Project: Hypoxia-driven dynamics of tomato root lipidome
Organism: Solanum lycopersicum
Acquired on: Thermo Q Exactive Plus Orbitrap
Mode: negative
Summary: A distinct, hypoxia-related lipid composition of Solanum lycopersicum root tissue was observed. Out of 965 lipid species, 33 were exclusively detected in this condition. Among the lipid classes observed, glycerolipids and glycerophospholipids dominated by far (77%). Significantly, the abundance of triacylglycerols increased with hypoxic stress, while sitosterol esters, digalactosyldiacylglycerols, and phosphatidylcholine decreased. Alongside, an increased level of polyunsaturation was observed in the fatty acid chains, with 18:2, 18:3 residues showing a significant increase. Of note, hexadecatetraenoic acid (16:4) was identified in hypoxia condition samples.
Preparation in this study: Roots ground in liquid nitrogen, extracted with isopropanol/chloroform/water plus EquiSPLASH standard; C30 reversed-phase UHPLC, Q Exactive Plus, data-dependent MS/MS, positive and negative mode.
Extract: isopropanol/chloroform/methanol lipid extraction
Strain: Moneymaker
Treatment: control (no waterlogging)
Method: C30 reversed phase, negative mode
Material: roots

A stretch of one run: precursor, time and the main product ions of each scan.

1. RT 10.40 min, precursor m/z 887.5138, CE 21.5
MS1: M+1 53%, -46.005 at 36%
VS [50-100%]: 112.984 | S [15-50%]: 68.994 | W [0-4%]: 71.076

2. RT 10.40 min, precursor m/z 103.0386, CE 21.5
VS [50-100%]: 57.033 | S [15-50%]: 59.049, 100.924, 103.039 | M [4-15%]: 56.084

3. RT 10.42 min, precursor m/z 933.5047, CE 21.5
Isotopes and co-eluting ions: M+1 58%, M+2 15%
VS [50-100%]: 115.919, 158.974 | S [15-50%]: 100.932 | W [0-4%]: 177.109, 216.795, 468.569, 745.055

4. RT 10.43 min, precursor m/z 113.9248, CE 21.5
VS [50-100%]: 68.994, 69.998, 113.925 | M [4-15%]: 97.930 | W [0-4%]: 56.011, 64.042, 92.924

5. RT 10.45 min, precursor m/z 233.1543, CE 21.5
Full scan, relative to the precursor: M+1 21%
VS [50-100%]: 233.154 | S [15-50%]: 70.139 | W [0-4%]: 75.072, 77.260, 86.192, 88.232, 92.799, 188.620

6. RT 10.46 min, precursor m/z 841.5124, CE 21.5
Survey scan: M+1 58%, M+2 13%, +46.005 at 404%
VS [50-100%]: 841.514 | M [4-15%]: 61.987 | W [0-4%]: 59.910, 77.996, 166.025, 317.108, 410.022, 813.863

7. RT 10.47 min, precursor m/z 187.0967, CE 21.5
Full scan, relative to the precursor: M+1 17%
VS [50-100%]: 187.097 | S [15-50%]: 125.096 | M [4-15%]: 143.899, 158.892, 159.892

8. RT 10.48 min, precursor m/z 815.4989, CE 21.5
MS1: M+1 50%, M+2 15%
VS [50-100%]: 815.498 | W [0-4%]: 183.182, 733.935, 741.006, 765.530

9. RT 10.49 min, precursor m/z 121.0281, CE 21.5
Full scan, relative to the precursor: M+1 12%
VS [50-100%]: 121.028 | S [15-50%]: 70.716 | M [4-15%]: 58.341, 64.253, 82.022

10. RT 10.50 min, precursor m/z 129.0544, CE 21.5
VS [50-100%]: 67.898, 85.023, 85.028, 99.924, 106.981, 109.125, 129.054

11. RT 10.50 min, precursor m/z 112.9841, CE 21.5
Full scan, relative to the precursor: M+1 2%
VS [50-100%]: 68.994 | M [4-15%]: 112.984

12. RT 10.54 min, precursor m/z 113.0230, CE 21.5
VS [50-100%]: 68.994

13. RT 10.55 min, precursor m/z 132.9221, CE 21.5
VS [50-100%]: 115.919 | S [15-50%]: 132.922 | M [4-15%]: 100.932, 116.919

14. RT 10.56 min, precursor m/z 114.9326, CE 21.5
VS [50-100%]: 99.924, 114.933 | S [15-50%]: 68.994 | M [4-15%]: 87.861, 97.930

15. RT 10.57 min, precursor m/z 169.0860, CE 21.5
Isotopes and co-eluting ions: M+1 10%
VS [50-100%]: 125.096 | S [15-50%]: 71.132, 169.086 | M [4-15%]: 53.463, 71.128, 125.059

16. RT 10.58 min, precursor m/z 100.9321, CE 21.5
VS [50-100%]: 100.932 | S [15-50%]: 99.924, 100.925 | W [0-4%]: 101.024

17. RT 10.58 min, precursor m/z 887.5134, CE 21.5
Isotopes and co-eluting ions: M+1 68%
VS [50-100%]: 112.984 | M [4-15%]: 68.994

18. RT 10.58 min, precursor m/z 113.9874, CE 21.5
VS [50-100%]: 68.994, 69.998 | S [15-50%]: 71.070, 71.075, 113.987 | M [4-15%]: 97.044, 97.930

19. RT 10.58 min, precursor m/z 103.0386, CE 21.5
VS [50-100%]: 57.033 | S [15-50%]: 59.049, 100.924, 103.038 | M [4-15%]: 85.038

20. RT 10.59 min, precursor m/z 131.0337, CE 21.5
VS [50-100%]: 87.044, 99.925, 113.925 | S [15-50%]: 85.064, 131.034

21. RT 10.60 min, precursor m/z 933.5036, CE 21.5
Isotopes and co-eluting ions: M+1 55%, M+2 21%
VS [50-100%]: 115.919, 158.974 | S [15-50%]: 100.932

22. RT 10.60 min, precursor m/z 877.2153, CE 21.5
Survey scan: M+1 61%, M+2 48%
VS [50-100%]: 91.021, 165.040, 223.028, 239.060 | M [4-15%]: 192.983, 237.978, 272.976, 288.836, 297.048, 313.080, 402.282, 719.349, 742.229

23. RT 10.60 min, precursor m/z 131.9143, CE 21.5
VS [50-100%]: 115.919 | S [15-50%]: 70.267 | M [4-15%]: 99.924, 100.932

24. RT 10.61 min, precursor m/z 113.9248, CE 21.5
VS [50-100%]: 68.994, 113.925 | S [15-50%]: 69.998 | M [4-15%]: 97.929 | W [0-4%]: 71.016, 94.980

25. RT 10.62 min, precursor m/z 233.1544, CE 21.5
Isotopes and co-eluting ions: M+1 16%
VS [50-100%]: 233.154 | W [0-4%]: 68.878, 83.048, 142.881, 169.207, 188.942

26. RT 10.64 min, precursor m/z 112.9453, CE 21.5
VS [50-100%]: 68.994

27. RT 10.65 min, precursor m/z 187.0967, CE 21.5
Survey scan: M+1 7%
VS [50-100%]: 187.097 | S [15-50%]: 70.953, 125.096, 159.893 | M [4-15%]: 77.057, 99.924, 115.920, 142.898, 143.898, 158.892

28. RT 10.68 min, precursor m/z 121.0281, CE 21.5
VS [50-100%]: 121.028 | M [4-15%]: 71.132, 71.136 | W [0-4%]: 59.190, 59.752, 60.508, 71.128, 88.852, 91.941, 93.143, 96.533, 98.647

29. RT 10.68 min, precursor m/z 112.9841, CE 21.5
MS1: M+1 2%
VS [50-100%]: 68.994 | M [4-15%]: 112.984

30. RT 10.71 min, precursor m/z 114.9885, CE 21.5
VS [50-100%]: 99.924 | S [15-50%]: 68.994 | M [4-15%]: 97.930 | W [0-4%]: 71.012, 71.049

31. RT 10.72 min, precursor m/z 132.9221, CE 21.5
VS [50-100%]: 115.919 | S [15-50%]: 132.922 | M [4-15%]: 100.932, 116.919

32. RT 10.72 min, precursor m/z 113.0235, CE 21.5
VS [50-100%]: 68.994

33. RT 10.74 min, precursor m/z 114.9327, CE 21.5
VS [50-100%]: 99.924, 114.933 | S [15-50%]: 68.994 | M [4-15%]: 97.930 | W [0-4%]: 60.056, 99.100

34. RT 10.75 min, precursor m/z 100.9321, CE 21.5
VS [50-100%]: 100.932 | W [0-4%]: 77.922

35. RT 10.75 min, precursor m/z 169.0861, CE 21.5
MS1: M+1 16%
VS [50-100%]: 125.096 | S [15-50%]: 169.086 | M [4-15%]: 71.049, 137.098

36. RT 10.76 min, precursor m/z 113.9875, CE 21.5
VS [50-100%]: 68.994, 69.998 | S [15-50%]: 97.930, 113.988 | W [0-4%]: 57.934, 80.871

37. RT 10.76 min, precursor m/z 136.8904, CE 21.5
VS [50-100%]: 136.890 | M [4-15%]: 93.033 | W [0-4%]: 93.044

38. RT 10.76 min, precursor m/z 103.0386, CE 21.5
VS [50-100%]: 57.033 | S [15-50%]: 100.925, 103.039 | M [4-15%]: 52.926

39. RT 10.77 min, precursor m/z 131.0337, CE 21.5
VS [50-100%]: 113.925 | S [15-50%]: 87.044, 99.924, 131.033

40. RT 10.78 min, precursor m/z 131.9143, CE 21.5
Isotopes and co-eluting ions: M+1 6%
VS [50-100%]: 115.919 | M [4-15%]: 99.924, 100.932

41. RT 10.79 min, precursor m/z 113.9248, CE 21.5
VS [50-100%]: 68.994, 69.998, 113.925 | M [4-15%]: 97.930

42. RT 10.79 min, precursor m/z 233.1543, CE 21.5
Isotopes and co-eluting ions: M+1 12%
VS [50-100%]: 233.154 | W [0-4%]: 83.049, 155.876, 184.153, 188.941

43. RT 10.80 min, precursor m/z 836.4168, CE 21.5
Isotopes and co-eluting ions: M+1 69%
VS [50-100%]: 836.417 | S [15-50%]: 776.371, 818.404 | M [4-15%]: 92.938, 141.959, 277.218, 279.233, 734.478

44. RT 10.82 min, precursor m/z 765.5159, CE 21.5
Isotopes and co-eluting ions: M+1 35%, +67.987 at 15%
VS [50-100%]: 68.928, 765.516 | S [15-50%]: 68.932, 255.233, 277.216 | M [4-15%]: 85.060, 278.220, 279.233, 280.236, 509.274, 712.993 | W [0-4%]: 249.776, 505.305

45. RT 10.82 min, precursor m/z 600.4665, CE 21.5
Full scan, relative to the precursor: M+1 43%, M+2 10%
VS [50-100%]: 600.467 | M [4-15%]: 66.720, 97.264, 97.270, 219.357, 219.378 | W [0-4%]: 69.037, 69.281, 139.227, 139.723, 148.780, 345.651

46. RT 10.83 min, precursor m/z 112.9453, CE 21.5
VS [50-100%]: 68.994

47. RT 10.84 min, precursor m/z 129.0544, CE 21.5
VS [50-100%]: 71.129, 71.133 | S [15-50%]: 62.600, 67.499, 74.657, 81.132, 85.028, 93.313, 99.924

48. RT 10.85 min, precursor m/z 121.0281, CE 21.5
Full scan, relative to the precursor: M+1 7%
VS [50-100%]: 121.028 | M [4-15%]: 97.268 | W [0-4%]: 54.635, 112.626

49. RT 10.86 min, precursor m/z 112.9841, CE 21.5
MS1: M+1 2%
VS [50-100%]: 68.994 | M [4-15%]: 112.984

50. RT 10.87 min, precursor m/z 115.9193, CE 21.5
VS [50-100%]: 115.919 | M [4-15%]: 99.924

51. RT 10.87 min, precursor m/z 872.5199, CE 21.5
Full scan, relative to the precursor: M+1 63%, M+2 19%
VS [50-100%]: 158.974 | S [15-50%]: 115.919 | M [4-15%]: 100.932 | W [0-4%]: 667.274
